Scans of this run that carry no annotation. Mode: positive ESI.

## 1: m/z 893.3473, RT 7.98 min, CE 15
{"mz": [70.065, 127.004, 129.102, 819.018, 824.382, 849.272, 850.031, 854.314, 876.242, 879.503, 883.087, 883.216, 889.510, 891.801], "h": [403, 464, 628, 489, 501, 537, 999, 612, 359, 361, 397, 419, 390, 423]}

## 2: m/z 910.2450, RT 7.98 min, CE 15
{"mz": [86.096, 129.102, 781.148, 797.704, 811.676, 817.049, 840.562, 854.844, 896.523, 899.218, 902.597, 905.057, 908.498, 908.722], "h": [599, 676, 541, 553, 564, 584, 523, 532, 999, 866, 662, 589, 876, 699]}

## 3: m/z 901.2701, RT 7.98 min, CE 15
{"mz": [86.096, 729.918, 776.751, 778.016, 807.171, 825.442, 860.243, 867.211, 874.735, 885.171, 897.795, 899.081, 899.589, 899.642], "h": [583, 903, 932, 802, 522, 836, 656, 513, 999, 594, 571, 605, 608, 620]}

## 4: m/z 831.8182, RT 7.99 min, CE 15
{"mz": [86.095, 120.079, 129.102, 136.075, 713.044, 746.981, 786.531, 801.792, 805.020, 817.676, 820.258, 822.045, 824.945, 829.189], "h": [680, 609, 694, 678, 697, 700, 542, 544, 648, 601, 999, 672, 637, 727]}

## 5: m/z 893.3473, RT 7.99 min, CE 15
{"mz": [84.082, 86.096, 129.102, 171.793, 821.159, 835.431, 843.334, 847.442, 862.457, 863.591, 872.249, 879.526, 884.474, 890.412], "h": [535, 894, 999, 487, 724, 700, 469, 733, 613, 508, 655, 470, 460, 811]}

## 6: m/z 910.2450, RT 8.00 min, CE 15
{"mz": [120.080, 129.103, 721.064, 802.709, 822.259, 832.782, 835.545, 850.163, 872.709, 901.998, 905.333, 906.741, 907.042, 908.533], "h": [577, 526, 440, 513, 495, 554, 514, 434, 462, 441, 524, 507, 415, 999]}

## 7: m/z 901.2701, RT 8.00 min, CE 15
{"mz": [120.081, 129.101, 761.714, 779.598, 787.146, 837.665, 849.255, 854.948, 876.249, 887.970, 894.304, 896.459, 897.033, 899.685], "h": [746, 707, 759, 846, 840, 725, 912, 999, 741, 716, 918, 786, 882, 965]}

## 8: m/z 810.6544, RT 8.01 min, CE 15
{"mz": [51.019, 80.951, 84.028, 86.097, 120.081, 129.102, 494.288, 751.624, 761.811, 779.409, 779.826, 784.006, 788.660, 793.977], "h": [748, 917, 671, 959, 694, 685, 700, 814, 711, 867, 719, 855, 999, 827]}

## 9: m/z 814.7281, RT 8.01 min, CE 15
{"mz": [84.081, 86.096, 110.071, 120.081, 129.102, 136.075, 651.325, 738.126, 780.303, 792.823, 802.149, 802.985, 804.504, 811.071], "h": [595, 764, 735, 736, 619, 832, 691, 999, 813, 709, 655, 574, 657, 827]}

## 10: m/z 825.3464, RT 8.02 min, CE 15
{"mz": [70.065, 84.081, 86.096, 120.081, 129.101, 136.075, 755.176, 795.923, 802.187, 802.914, 808.240, 809.657, 822.102, 823.718], "h": [753, 880, 852, 872, 885, 935, 690, 487, 580, 569, 564, 487, 627, 999]}

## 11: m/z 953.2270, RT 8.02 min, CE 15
{"mz": [84.082, 129.102, 738.333, 784.708, 819.193, 844.501, 862.707, 894.778, 903.377, 904.301, 928.902, 945.566, 950.334, 953.234], "h": [520, 601, 917, 484, 717, 525, 503, 513, 559, 621, 509, 493, 633, 999]}

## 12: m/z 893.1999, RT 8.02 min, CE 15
{"mz": [84.081, 86.096, 120.080, 129.102, 855.634, 857.261, 858.698, 865.513, 868.643, 872.667, 881.028, 888.616, 888.716, 891.362], "h": [999, 713, 963, 658, 679, 770, 746, 742, 707, 720, 836, 677, 644, 878]}

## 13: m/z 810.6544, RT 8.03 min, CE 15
{"mz": [70.065, 86.097, 110.071, 120.080, 129.102, 136.075, 697.744, 786.203, 787.274, 798.569, 798.971, 806.019, 806.125, 807.429], "h": [769, 791, 560, 999, 860, 884, 726, 647, 567, 683, 704, 668, 601, 631]}

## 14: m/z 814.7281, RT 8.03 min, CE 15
{"mz": [86.096, 120.080, 129.102, 136.076, 734.276, 740.083, 746.396, 752.310, 765.541, 774.219, 785.702, 787.619, 799.089, 802.335], "h": [508, 456, 866, 634, 539, 487, 477, 927, 507, 999, 535, 777, 482, 474]}

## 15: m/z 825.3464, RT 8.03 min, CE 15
{"mz": [70.065, 84.081, 86.096, 120.080, 129.102, 136.076, 743.567, 756.376, 778.353, 787.112, 804.624, 806.569, 820.408, 823.077], "h": [718, 868, 729, 665, 775, 723, 712, 680, 870, 733, 999, 788, 570, 815]}

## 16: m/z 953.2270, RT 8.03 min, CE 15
{"mz": [179.878, 822.219, 857.678, 907.964, 917.120, 917.459, 920.171, 924.347, 927.730, 929.140, 939.513, 950.837, 951.190, 953.229], "h": [976, 613, 563, 999, 643, 680, 601, 744, 527, 678, 524, 663, 535, 783]}

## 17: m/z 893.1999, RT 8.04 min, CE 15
{"mz": [84.081, 120.082, 129.102, 136.077, 723.455, 773.966, 830.139, 846.581, 848.477, 848.525, 862.913, 866.906, 883.988, 889.411], "h": [661, 794, 693, 829, 773, 552, 643, 973, 590, 999, 869, 741, 599, 855]}

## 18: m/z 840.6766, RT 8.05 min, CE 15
{"mz": [62.892, 84.080, 120.079, 129.102, 765.709, 795.724, 798.243, 817.229, 820.695, 821.955, 826.039, 827.807, 838.319, 838.563], "h": [759, 714, 733, 999, 733, 775, 714, 803, 648, 638, 637, 655, 814, 641]}

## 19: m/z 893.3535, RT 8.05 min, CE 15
{"mz": [84.080, 120.079, 129.102, 136.075, 716.591, 718.042, 799.403, 850.887, 860.648, 864.985, 883.491, 887.012, 890.054, 891.129], "h": [534, 763, 945, 680, 541, 742, 708, 918, 988, 813, 571, 808, 528, 999]}

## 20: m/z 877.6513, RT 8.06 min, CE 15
{"mz": [84.080, 86.097, 120.080, 136.076, 767.107, 808.407, 816.711, 825.569, 842.232, 856.357, 856.752, 863.243, 870.466, 875.846], "h": [581, 605, 585, 896, 683, 663, 510, 539, 541, 949, 782, 544, 674, 999]}

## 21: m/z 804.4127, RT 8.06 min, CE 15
{"mz": [70.065, 110.071, 120.081, 129.101, 136.075, 736.262, 746.890, 752.536, 760.225, 775.367, 788.383, 792.405, 795.284, 795.435], "h": [571, 418, 679, 999, 668, 494, 447, 409, 571, 576, 486, 480, 439, 470]}

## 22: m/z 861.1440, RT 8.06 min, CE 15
{"mz": [86.097, 120.081, 129.102, 136.076, 159.091, 707.227, 818.437, 820.270, 827.605, 830.894, 837.372, 838.304, 840.413, 859.525], "h": [693, 914, 628, 658, 541, 613, 746, 585, 875, 698, 874, 700, 772, 999]}

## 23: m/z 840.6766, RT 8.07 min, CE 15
{"mz": [86.096, 110.072, 120.080, 129.102, 136.076, 778.574, 802.999, 823.084, 823.652, 825.612, 828.780, 831.286, 831.356, 835.363], "h": [739, 438, 800, 999, 649, 748, 410, 497, 484, 735, 469, 427, 565, 613]}

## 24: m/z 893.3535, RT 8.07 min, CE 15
{"mz": [70.065, 86.096, 120.080, 129.102, 136.076, 229.212, 757.505, 784.213, 829.175, 842.861, 857.688, 876.386, 880.169, 889.856], "h": [777, 748, 596, 998, 703, 570, 928, 645, 999, 629, 597, 926, 851, 640]}

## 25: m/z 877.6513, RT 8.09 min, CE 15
{"mz": [84.080, 120.080, 129.103, 136.075, 720.863, 779.164, 796.522, 810.626, 825.243, 834.637, 850.685, 863.451, 872.158, 873.030], "h": [580, 696, 542, 664, 740, 705, 599, 530, 548, 750, 519, 635, 999, 574]}

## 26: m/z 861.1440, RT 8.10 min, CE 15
{"mz": [86.097, 120.080, 129.102, 136.075, 732.475, 797.135, 811.085, 813.380, 819.561, 819.776, 820.403, 832.238, 846.022, 851.940], "h": [676, 567, 999, 931, 580, 724, 904, 611, 789, 659, 584, 888, 815, 606]}

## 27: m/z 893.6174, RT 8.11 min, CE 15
{"mz": [81.955, 129.102, 141.022, 196.003, 799.304, 804.860, 805.431, 835.700, 841.367, 845.258, 856.172, 865.268, 868.807, 875.322], "h": [510, 522, 464, 644, 655, 588, 481, 722, 899, 655, 650, 999, 494, 509]}

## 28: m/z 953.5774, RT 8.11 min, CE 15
{"mz": [86.097, 833.539, 878.344, 879.501, 882.934, 894.920, 897.647, 907.544, 916.682, 928.103, 931.999, 951.489, 951.797, 951.965], "h": [401, 585, 458, 438, 476, 717, 527, 687, 673, 999, 443, 499, 576, 686]}

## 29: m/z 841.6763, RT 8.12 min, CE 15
{"mz": [84.081, 86.096, 120.081, 129.101, 136.076, 784.724, 802.924, 814.285, 817.244, 831.251, 831.430, 835.242, 839.204, 839.745], "h": [400, 690, 573, 660, 946, 440, 450, 472, 491, 440, 999, 518, 604, 552]}

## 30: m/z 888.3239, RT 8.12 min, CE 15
{"mz": [120.081, 129.102, 136.075, 771.797, 794.614, 802.345, 814.335, 832.367, 852.460, 864.343, 884.281, 885.769, 886.565, 886.584], "h": [470, 614, 397, 411, 634, 390, 999, 440, 392, 458, 433, 482, 470, 403]}

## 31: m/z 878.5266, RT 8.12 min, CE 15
{"mz": [129.103, 136.076, 740.422, 757.916, 771.503, 811.144, 818.650, 835.442, 840.166, 844.121, 858.784, 860.718, 865.415, 876.781], "h": [674, 595, 555, 637, 999, 554, 563, 634, 572, 682, 547, 555, 581, 894]}

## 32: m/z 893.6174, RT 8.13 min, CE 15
{"mz": [84.081, 86.096, 120.080, 129.102, 717.428, 748.293, 796.372, 809.178, 842.548, 870.130, 875.962, 880.444, 887.396, 891.465], "h": [522, 346, 651, 590, 368, 345, 533, 352, 421, 533, 455, 369, 999, 618]}

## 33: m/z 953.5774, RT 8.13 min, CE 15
{"mz": [129.103, 720.299, 786.263, 820.768, 872.792, 877.700, 878.149, 899.155, 902.767, 941.890, 949.184, 950.781, 950.886, 953.585], "h": [380, 398, 491, 374, 659, 363, 382, 490, 381, 436, 432, 467, 457, 999]}

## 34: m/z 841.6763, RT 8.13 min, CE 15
{"mz": [70.065, 84.081, 86.097, 120.081, 129.102, 136.076, 564.717, 617.907, 799.671, 799.769, 809.501, 835.833, 835.868, 839.747], "h": [600, 999, 884, 984, 994, 687, 711, 563, 525, 623, 620, 585, 514, 890]}

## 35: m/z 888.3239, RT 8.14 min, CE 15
{"mz": [70.065, 86.096, 120.081, 723.117, 765.257, 799.660, 808.992, 828.649, 852.675, 855.503, 865.540, 871.543, 872.993, 886.014], "h": [650, 766, 669, 680, 754, 720, 548, 559, 690, 644, 792, 568, 654, 999]}

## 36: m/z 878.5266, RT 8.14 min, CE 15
{"mz": [100.011, 120.081, 136.076, 722.428, 815.101, 822.512, 833.676, 845.692, 850.880, 859.698, 862.343, 869.424, 875.658, 876.201], "h": [913, 559, 592, 452, 610, 561, 632, 547, 748, 647, 435, 518, 999, 420]}

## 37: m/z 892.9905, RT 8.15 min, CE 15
{"mz": [51.051, 60.992, 114.958, 126.147, 129.102, 757.510, 789.510, 795.717, 797.735, 836.309, 857.624, 859.098, 867.074, 885.358], "h": [638, 959, 636, 652, 638, 846, 630, 999, 743, 632, 733, 912, 963, 716]}

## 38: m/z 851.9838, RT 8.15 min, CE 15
{"mz": [84.080, 86.096, 120.081, 129.102, 725.935, 801.281, 804.987, 816.695, 825.271, 830.468, 834.007, 848.996, 849.699, 849.789], "h": [730, 675, 706, 999, 939, 580, 789, 554, 518, 997, 829, 514, 572, 860]}

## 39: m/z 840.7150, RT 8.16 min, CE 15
{"mz": [70.065, 84.081, 86.096, 110.071, 118.047, 120.080, 129.101, 773.596, 793.575, 812.924, 837.262, 837.418, 837.982, 838.680], "h": [399, 457, 999, 424, 412, 768, 831, 388, 409, 405, 471, 859, 475, 398]}

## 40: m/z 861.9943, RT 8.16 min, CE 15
{"mz": [70.065, 86.096, 120.082, 129.102, 672.823, 815.966, 822.322, 823.415, 824.564, 844.235, 852.249, 853.968, 855.021, 855.890], "h": [476, 474, 767, 999, 579, 485, 484, 458, 596, 653, 548, 724, 642, 626]}

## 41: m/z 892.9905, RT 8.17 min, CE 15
{"mz": [86.097, 120.081, 129.102, 247.104, 773.152, 820.945, 851.540, 867.432, 870.256, 873.224, 880.932, 888.928, 890.247, 891.338], "h": [583, 896, 681, 537, 999, 608, 799, 618, 514, 610, 648, 851, 679, 785]}

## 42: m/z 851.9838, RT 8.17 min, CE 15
{"mz": [86.096, 120.080, 129.102, 747.836, 754.898, 786.093, 792.805, 820.194, 822.532, 831.627, 841.311, 842.274, 842.293, 843.422], "h": [803, 795, 968, 898, 998, 871, 659, 999, 793, 843, 735, 655, 750, 591]}

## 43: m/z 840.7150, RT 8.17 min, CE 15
{"mz": [70.065, 86.096, 120.081, 129.103, 136.075, 696.623, 740.404, 774.888, 790.778, 812.268, 816.860, 819.979, 837.420, 837.770], "h": [661, 980, 999, 656, 888, 604, 563, 641, 650, 530, 537, 587, 648, 600]}

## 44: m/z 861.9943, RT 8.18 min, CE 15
{"mz": [110.072, 120.080, 129.102, 136.076, 331.824, 735.022, 746.967, 774.477, 833.419, 849.285, 850.781, 856.574, 856.837, 858.134], "h": [491, 459, 446, 548, 802, 999, 712, 457, 510, 935, 516, 444, 935, 566]}

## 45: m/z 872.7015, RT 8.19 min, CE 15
{"mz": [51.067, 62.040, 77.005, 80.035, 93.094, 120.080, 129.153, 190.955, 685.835, 692.438, 769.976, 844.073, 860.755, 868.587], "h": [664, 801, 981, 835, 729, 675, 999, 896, 707, 730, 739, 629, 758, 654]}

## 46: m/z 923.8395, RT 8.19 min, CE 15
{"mz": [120.081, 418.008, 805.116, 825.719, 859.835, 892.816, 901.430, 907.691, 914.391, 914.926, 916.974, 919.302, 921.163, 922.053], "h": [821, 539, 783, 625, 574, 628, 637, 560, 833, 670, 702, 702, 733, 999]}

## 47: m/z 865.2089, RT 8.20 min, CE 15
{"mz": [86.097, 120.080, 129.101, 138.916, 743.867, 761.573, 787.540, 821.448, 839.697, 844.517, 844.946, 844.985, 849.835, 853.247], "h": [575, 554, 648, 681, 454, 814, 513, 868, 614, 594, 658, 999, 425, 491]}

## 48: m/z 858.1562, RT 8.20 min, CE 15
{"mz": [70.065, 84.080, 86.097, 129.102, 228.870, 741.575, 743.604, 745.017, 757.927, 769.688, 770.944, 776.789, 777.397, 810.659], "h": [637, 798, 721, 930, 710, 571, 588, 710, 635, 573, 593, 777, 661, 999]}

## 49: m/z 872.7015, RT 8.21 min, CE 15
{"mz": [84.080, 86.096, 120.081, 129.102, 136.075, 740.175, 777.257, 832.119, 848.753, 849.476, 855.077, 866.953, 868.118, 869.706], "h": [546, 492, 724, 690, 625, 629, 531, 544, 493, 639, 489, 999, 516, 508]}

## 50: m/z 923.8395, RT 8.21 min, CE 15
{"mz": [129.103, 136.075, 843.072, 853.519, 857.682, 868.131, 875.954, 893.502, 900.441, 902.639, 904.771, 914.160, 921.716, 921.808], "h": [649, 845, 856, 694, 886, 649, 642, 647, 648, 999, 665, 613, 699, 799]}

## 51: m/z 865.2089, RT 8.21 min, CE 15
{"mz": [86.096, 120.081, 129.102, 710.417, 776.903, 798.051, 808.402, 830.700, 831.664, 838.283, 840.548, 846.426, 855.807, 861.044], "h": [583, 999, 610, 506, 730, 609, 718, 753, 508, 724, 553, 489, 525, 507]}

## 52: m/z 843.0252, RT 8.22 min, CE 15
{"mz": [84.080, 86.096, 120.081, 129.101, 136.075, 708.858, 734.243, 737.099, 763.927, 779.260, 781.680, 799.323, 802.229, 827.157], "h": [663, 999, 775, 729, 588, 444, 467, 500, 603, 425, 393, 568, 477, 447]}

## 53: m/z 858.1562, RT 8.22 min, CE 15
{"mz": [110.071, 120.080, 129.103, 136.074, 159.092, 732.010, 754.327, 814.460, 822.448, 828.113, 833.078, 843.990, 848.076, 853.258], "h": [772, 999, 847, 874, 787, 631, 792, 682, 653, 736, 619, 736, 613, 771]}

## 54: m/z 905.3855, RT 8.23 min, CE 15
{"mz": [69.928, 70.902, 81.902, 104.029, 136.075, 776.015, 796.490, 813.728, 818.048, 834.649, 867.307, 872.451, 890.128, 901.254], "h": [570, 546, 580, 574, 557, 768, 591, 587, 797, 578, 567, 999, 584, 711]}

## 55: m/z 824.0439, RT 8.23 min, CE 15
{"mz": [70.065, 84.081, 86.097, 110.071, 120.080, 129.102, 136.077, 765.091, 798.655, 799.048, 806.940, 814.261, 814.671, 822.060], "h": [562, 581, 448, 500, 663, 999, 470, 559, 492, 759, 568, 480, 561, 498]}

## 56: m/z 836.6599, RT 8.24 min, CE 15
{"mz": [84.081, 86.096, 107.901, 120.081, 129.101, 732.501, 749.321, 761.766, 774.398, 776.928, 803.047, 824.433, 830.262, 831.933], "h": [529, 589, 702, 999, 650, 447, 490, 848, 442, 708, 822, 528, 537, 571]}

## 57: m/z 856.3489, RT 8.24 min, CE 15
{"mz": [70.065, 84.081, 86.096, 120.081, 129.102, 136.076, 330.064, 701.941, 798.224, 814.421, 838.676, 847.686, 848.538, 854.803], "h": [644, 881, 999, 998, 824, 684, 680, 644, 735, 998, 707, 789, 930, 988]}

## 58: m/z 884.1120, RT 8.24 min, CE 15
{"mz": [84.081, 120.079, 129.103, 136.075, 686.018, 724.313, 758.347, 766.558, 793.508, 820.727, 852.664, 866.160, 881.843, 881.995], "h": [461, 492, 675, 501, 400, 404, 410, 669, 478, 428, 423, 999, 657, 505]}

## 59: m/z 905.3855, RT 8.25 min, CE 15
{"mz": [120.080, 136.074, 274.703, 673.182, 719.657, 756.779, 766.790, 845.499, 877.548, 879.172, 879.573, 885.751, 896.371, 900.409], "h": [742, 709, 496, 667, 559, 817, 804, 999, 489, 548, 501, 779, 487, 563]}

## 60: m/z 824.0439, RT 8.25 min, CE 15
{"mz": [70.065, 84.081, 86.097, 120.081, 129.102, 136.076, 534.615, 701.837, 719.025, 743.777, 773.392, 773.558, 777.976, 818.007], "h": [598, 999, 605, 739, 638, 714, 438, 479, 595, 422, 493, 607, 443, 639]}

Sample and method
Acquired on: Waters SYNAPT G2-S
